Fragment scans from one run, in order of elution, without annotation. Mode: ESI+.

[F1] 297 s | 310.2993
{228.2155, 100},{229.2197, 12},{310.2998, 14}

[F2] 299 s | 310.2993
{228.2157, 100},{229.2189, 13},{310.2990, 14}

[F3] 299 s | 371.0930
{73.0146, 22},{91.0270, 7},{149.0221, 7},{151.0864, 6},{167.0314, 5},{173.1111, 6},{225.0260, 7},{266.9850, 38},{267.9828, 7},{268.9696, 20},{281.0371, 23},{283.0223, 18},{284.9975, 100},{285.9967, 32},{287.0001, 10},{299.0478, 47},{300.0476, 8},{301.0502, 8},{303.0084, 6},{310.3027, 6},{355.0576, 7}

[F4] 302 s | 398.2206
{126.0106, 5},{169.0346, 11},{182.0441, 9},{362.2432, 100},{363.2453, 22},{364.2401, 5},{398.2209, 36}

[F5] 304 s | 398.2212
{126.0112, 5},{169.0341, 11},{182.0430, 9},{362.2424, 100},{363.2459, 24},{364.2415, 5},{398.2207, 36}

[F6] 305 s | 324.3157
{69.0356, 6},{71.0516, 8},{81.0383, 3},{83.0536, 7},{86.0281, 4},{88.0811, 20},{93.0399, 2},{95.0560, 5},{97.0344, 3},{97.0713, 5},{100.0460, 4},{109.0744, 2},{114.0633, 7},{121.0754, 3},{125.0699, 2},{135.0936, 3},{142.0982, 10},{156.1150, 21},{157.1188, 2},{163.1266, 2},{170.1325, 23},{171.1356, 2},{184.1499, 17},{185.1518, 2},{198.1651, 12},{199.1698, 4},{212.1830, 8},{219.1913, 3},{226.2003, 7},{237.2035, 2},{240.2181, 8},{254.2323, 7},{268.2496, 3},{282.2649, 2},{284.2794, 2},{324.3154, 100}

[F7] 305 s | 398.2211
{126.0113, 6},{169.0338, 13},{182.0434, 10},{362.2425, 100},{363.2455, 22},{364.2417, 6},{398.2207, 61}

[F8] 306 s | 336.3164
{79.0219, 6},{81.0404, 3},{83.0537, 16},{86.0287, 3},{93.0396, 9},{95.0559, 4},{97.0359, 7},{97.0711, 15},{98.0746, 4},{100.0462, 11},{100.0823, 4},{107.0568, 9},{111.0900, 4},{114.0639, 10},{121.0746, 13},{125.0696, 13},{128.0810, 9},{133.0749, 3},{135.0917, 14},{139.0882, 4},{142.0995, 6},{149.1095, 8},{163.1249, 8},{167.1208, 3},{168.1158, 4},{170.1333, 5},{182.1334, 5},{184.1534, 4},{212.2157, 4},{219.1945, 11},{220.1961, 4},{237.2058, 8},{254.2327, 22},{255.2346, 5},{256.2479, 5},{336.3161, 100}

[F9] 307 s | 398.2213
{126.0113, 9},{168.0257, 5},{169.0340, 16},{182.0430, 10},{362.2428, 100},{363.2460, 22},{364.2429, 5},{398.2208, 80}

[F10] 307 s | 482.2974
{364.3125, 100},{365.3160, 27},{400.2905, 14},{401.2948, 5},{402.2893, 5},{446.3178, 13},{447.3222, 4}

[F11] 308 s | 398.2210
{126.0109, 6},{169.0340, 11},{182.0431, 8},{362.2425, 100},{363.2457, 22},{364.2432, 5},{398.2213, 45}

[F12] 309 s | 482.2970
{364.3122, 100},{365.3170, 28},{400.2884, 14},{402.2876, 4},{446.3195, 13},{447.3230, 5}

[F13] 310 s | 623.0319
{125.9650, 4},{269.9242, 4},{289.9306, 6},{291.9276, 4},{331.9436, 10},{351.9500, 8},{353.9464, 4},{373.9561, 4},{393.9636, 21},{395.9601, 4},{413.9712, 14},{415.9665, 13},{455.9832, 17},{457.9796, 6},{475.9899, 21},{477.9854, 35},{478.9813, 4},{535.2687, 75},{536.2716, 26},{537.2741, 5},{540.0043, 90},{541.0076, 10},{558.0154, 29},{621.3074, 50},{623.0319, 100}

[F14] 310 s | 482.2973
{117.0426, 5},{364.3130, 100},{365.3167, 26},{446.3184, 14}

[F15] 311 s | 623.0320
{269.9223, 4},{287.9357, 4},{289.9299, 6},{290.9155, 4},{331.9443, 10},{333.9392, 4},{351.9507, 8},{353.9456, 4},{393.9633, 17},{395.9601, 4},{413.9702, 13},{415.9656, 12},{455.9818, 16},{457.9785, 5},{475.9891, 20},{477.9851, 34},{478.9856, 4},{535.2678, 50},{536.2722, 17},{540.0038, 85},{541.0059, 8},{558.0138, 26},{621.3078, 31},{623.0310, 100}

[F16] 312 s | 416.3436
{119.0571, 4},{133.0752, 4},{135.0889, 4},{159.0918, 4},{171.0955, 4},{360.2626, 13},{361.2663, 3},{378.2716, 3},{386.3292, 4},{414.4070, 3},{416.3426, 100}

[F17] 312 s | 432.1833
{126.0107, 5},{169.0349, 12},{182.0438, 6},{338.1600, 6},{360.2289, 6},{362.3341, 6},{396.2052, 100},{397.2084, 27},{398.2029, 34},{399.2022, 5},{432.1828, 66}

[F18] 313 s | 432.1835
{126.0109, 9},{168.0261, 5},{169.0335, 13},{182.0438, 8},{338.1599, 6},{360.2268, 5},{396.2056, 100},{397.2084, 25},{398.2030, 31},{399.2060, 5},{432.1830, 60}

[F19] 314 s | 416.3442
{93.0364, 3},{105.0391, 5},{121.0744, 4},{187.0584, 5},{350.2957, 3},{360.2646, 12},{361.2622, 8},{386.3263, 5},{416.3417, 100}

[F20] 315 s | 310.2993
{69.0354, 2},{72.0109, 41},{83.0540, 2},{97.0721, 3},{100.0462, 5},{114.0636, 19},{116.0796, 2},{128.0810, 17},{142.0984, 16},{156.1151, 10},{170.1327, 8},{184.1491, 4},{198.1659, 3},{212.1826, 4},{226.1993, 3},{240.2168, 2},{242.2324, 2},{254.2335, 3},{268.2511, 3},{310.2995, 100}

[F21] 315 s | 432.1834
{126.0110, 8},{169.0344, 13},{182.0430, 6},{338.1596, 5},{360.2261, 5},{362.3341, 7},{396.2047, 100},{397.2083, 22},{398.2031, 30},{399.2053, 6},{432.1833, 56}

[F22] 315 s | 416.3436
{95.0570, 7},{105.0413, 10},{109.0369, 8},{119.0588, 13},{123.0901, 6},{128.0370, 5},{135.0925, 7},{157.0786, 10},{360.2639, 13},{386.3292, 5},{416.3439, 100}

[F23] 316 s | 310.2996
{72.0109, 48},{97.0716, 3},{100.0461, 7},{111.0519, 2},{114.0641, 21},{128.0816, 15},{142.0987, 18},{156.1155, 13},{170.1324, 7},{184.1498, 6},{198.1667, 5},{212.1825, 3},{226.2010, 3},{240.2168, 3},{242.2311, 2},{254.2347, 2},{256.2498, 2},{268.2482, 2},{268.2852, 3},{310.2991, 100}

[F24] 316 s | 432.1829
{126.0117, 7},{169.0349, 12},{182.0421, 7},{362.3322, 16},{363.3329, 5},{394.3599, 5},{396.2052, 100},{397.2090, 25},{398.2028, 32},{399.2053, 6},{432.1831, 56}

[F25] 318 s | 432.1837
{126.0112, 8},{168.0252, 5},{169.0344, 13},{182.0438, 8},{280.2497, 4},{360.2270, 4},{362.3334, 14},{394.3595, 6},{396.2050, 100},{397.2085, 25},{398.2020, 31},{399.2058, 4},{432.1830, 55}

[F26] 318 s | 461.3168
{69.0364, 7},{88.0805, 6},{95.0551, 5},{107.0552, 7},{109.0723, 15},{115.0267, 5},{117.0424, 10},{131.0570, 6},{133.0745, 9},{147.0969, 5},{159.0935, 7},{169.0276, 9},{173.1121, 7},{182.0476, 5},{187.0539, 18},{188.0595, 8},{199.0536, 6},{201.1481, 5},{209.0749, 8},{217.1745, 7},{225.0254, 8},{225.0735, 6},{235.0945, 8},{253.1074, 6},{281.1737, 6},{299.0498, 7},{322.3003, 26},{323.3039, 6},{364.3114, 5},{389.2649, 6},{424.2364, 68},{425.2375, 26},{426.2393, 13},{427.2361, 6},{459.3377, 7},{461.3181, 100}

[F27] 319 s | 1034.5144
{164.0852, 100},{165.0902, 6},{210.1302, 14},{224.1480, 6},{235.1916, 10},{246.0988, 5},{264.1087, 81},{265.1146, 11},{274.0934, 22},{288.1445, 5},{292.1038, 11},{498.3138, 33},{499.3164, 11},{544.3210, 10},{545.3248, 7},{578.2470, 7},{579.2520, 5},{580.2448, 6},{581.2513, 5},{596.2582, 23},{597.2543, 7},{598.2579, 19},{624.2530, 44},{625.2559, 16},{626.2467, 41},{627.2578, 10},{751.3534, 77},{752.3542, 25},{753.3530, 63},{754.3553, 32},{755.3560, 5},{878.4584, 70},{879.4618, 32},{880.4537, 78},{881.4593, 29},{882.4592, 11}

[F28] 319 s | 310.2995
{69.0355, 3},{72.0107, 44},{83.0543, 2},{100.0464, 6},{114.0638, 19},{128.0807, 17},{142.0984, 15},{156.1157, 11},{170.1324, 7},{184.1499, 6},{198.1661, 4},{212.1830, 3},{226.1975, 3},{240.2162, 3},{254.2327, 3},{268.2503, 2},{268.2863, 3},{310.2993, 100}

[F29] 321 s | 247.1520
{107.0326, 11},{115.0270, 4},{124.0608, 100},{148.0634, 28},{165.0901, 13},{189.0961, 4}

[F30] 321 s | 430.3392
{81.0384, 5},{83.0534, 9},{95.0554, 10},{100.0826, 11},{109.0730, 7},{111.0519, 4},{123.0892, 5},{133.0749, 9},{135.0904, 5},{140.0848, 4},{151.0887, 4},{161.1117, 4},{178.1385, 5},{182.1341, 6},{224.1803, 4},{245.2103, 5},{262.2399, 4},{280.2470, 7},{312.2802, 7},{360.2314, 5},{362.3337, 100},{363.3368, 26},{394.3585, 28},{395.3658, 7},{396.2016, 11},{398.3091, 16},{400.3124, 5},{427.3961, 8}

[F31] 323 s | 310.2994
{72.0109, 50},{73.0142, 2},{81.0374, 2},{83.0531, 3},{97.0715, 3},{100.0459, 5},{114.0638, 20},{128.0815, 16},{142.0986, 15},{156.1158, 13},{170.1333, 7},{184.1498, 5},{198.1668, 5},{212.1833, 3},{226.1987, 2},{240.2152, 3},{254.2322, 3},{268.2874, 2},{310.2988, 100}

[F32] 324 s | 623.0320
{125.9653, 4},{269.9235, 4},{287.9346, 4},{289.9305, 7},{290.9155, 5},{331.9428, 12},{351.9504, 8},{353.9472, 5},{393.9635, 21},{395.9595, 4},{413.9699, 13},{415.9666, 13},{455.9822, 17},{457.9778, 5},{475.9890, 19},{477.9857, 34},{478.9829, 4},{540.0041, 89},{541.0059, 10},{558.0144, 29},{623.0316, 100}

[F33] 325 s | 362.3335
{79.0217, 5},{83.0542, 9},{95.0545, 6},{97.0712, 5},{100.0827, 4},{103.0265, 6},{105.0411, 100},{106.0457, 9},{109.0726, 12},{121.0744, 4},{122.0697, 11},{123.0886, 4},{153.0368, 5},{280.2502, 6},{348.2625, 19},{360.3160, 30},{362.3309, 22}

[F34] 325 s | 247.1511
{83.0276, 7},{107.0331, 9},{124.0607, 100},{125.0653, 8},{148.0638, 33},{165.0904, 13},{204.0753, 5}

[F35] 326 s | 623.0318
{269.9241, 4},{287.9344, 4},{289.9300, 8},{290.9152, 5},{291.9260, 4},{329.9486, 4},{331.9445, 13},{333.9391, 4},{351.9508, 8},{353.9467, 4},{373.9560, 4},{393.9624, 22},{395.9601, 4},{413.9702, 14},{415.9662, 13},{455.9821, 19},{457.9791, 6},{475.9904, 21},{477.9857, 38},{540.0034, 89},{541.0074, 10},{558.0140, 31},{623.0313, 100}

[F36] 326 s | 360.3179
{105.0411, 100},{106.0444, 8},{109.0726, 5},{122.0697, 20},{256.2504, 4},{360.3170, 23}

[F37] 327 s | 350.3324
{83.0539, 16},{95.0571, 5},{97.0725, 10},{100.0441, 6},{105.0401, 6},{107.0570, 10},{111.0535, 7},{111.0907, 11},{114.0635, 9},{117.0454, 8},{128.0833, 10},{149.1065, 5},{153.1021, 5},{156.1176, 5},{163.1286, 6},{251.2237, 11},{268.2506, 23},{270.2693, 5},{350.3320, 100}

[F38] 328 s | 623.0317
{269.9227, 5},{287.9338, 4},{289.9307, 6},{290.9157, 4},{291.9258, 4},{329.9476, 4},{331.9444, 11},{351.9516, 8},{353.9466, 4},{373.9569, 4},{393.9631, 21},{395.9580, 4},{413.9710, 13},{415.9654, 12},{455.9830, 18},{457.9768, 6},{475.9890, 21},{477.9850, 35},{478.9863, 4},{540.0042, 89},{541.0060, 10},{558.0146, 29},{623.0312, 100}

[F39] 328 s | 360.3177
{79.0219, 4},{83.0536, 6},{95.0547, 9},{105.0411, 100},{106.0449, 7},{109.0719, 5},{122.0691, 15},{147.0928, 6},{256.2491, 4},{360.3160, 25}

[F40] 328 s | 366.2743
{91.0207, 4},{152.0311, 9},{153.0379, 18},{166.0493, 4},{284.2821, 9},{306.2148, 12},{348.2630, 100},{349.2638, 16},{366.2701, 13}

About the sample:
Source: Moorena bouillonii
Instrument: impact HD
Run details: setting: Guam; extract: dichloromethane-methanol (2:1); shrimp association: shrimp; latitude and longitude as deposited: 13.25 N, 144.65 E; material: cyanobacterial biomass
Study: Moorena bouillonii extracts
Tags: Cyanobacterium, Moorena bouillonii
